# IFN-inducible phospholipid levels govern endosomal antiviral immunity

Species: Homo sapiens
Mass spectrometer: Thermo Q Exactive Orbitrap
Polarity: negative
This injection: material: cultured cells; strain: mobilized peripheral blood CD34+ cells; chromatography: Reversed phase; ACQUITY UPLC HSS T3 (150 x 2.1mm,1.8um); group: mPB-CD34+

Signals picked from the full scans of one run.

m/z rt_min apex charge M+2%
158.8857 3.19 3.7e3 - -
305.0244 3.20 5.4e3 - -
222.9617 3.21 7.2e3 - -
228.1692 3.21 3.7e3 - -
176.9702 3.22 1.6e4 - -
240.2059 3.23 4.1e3 - -
158.8928 3.26 1.3e4 - -
786.5319 3.26 5.6e3 - -
175.0875 3.26 4.0e3 - -
157.0615 3.26 3.7e3 - -
171.0273 3.26 3.7e3 - -
185.0931 3.28 4.6e3 - -
238.9757 3.28 3.9e3 - -
202.9837 3.28 3.8e3 - -
237.9753 3.29 8.4e3 - -
365.9330 3.29 5.8e3 - -
150.0668 3.30 3.3e4 1 -
284.9917 3.31 8.0e3 - -
188.8878 3.31 3.9e3 - -
163.9310 3.33 4.2e3 - -
180.1028 3.33 3.8e3 - -
159.8845 3.33 3.8e3 - -
178.9657 3.34 7.4e3 - -
223.1457 3.35 4.0e3 - -
296.9010 3.35 3.9e3 - -
262.1571 3.36 3.9e3 - -
270.1472 3.36 3.8e3 - -
164.0463 3.36 3.8e3 - -
240.9095 3.37 9.5e3 - -
192.9587 3.37 4.1e3 - -
317.8915 3.37 3.9e3 - -
353.0009 3.38 4.1e3 - -
208.9403 3.40 4.4e3 - -
155.8866 3.40 4.0e3 - -
186.0782 3.40 3.9e3 - -
585.3302 3.40 3.8e3 - -
162.9308 3.41 2.2e4 - -
255.2477 3.41 5.7e3 - -
1365.9775 3.41 4.9e3 - -
287.1521 3.41 4.0e3 - -
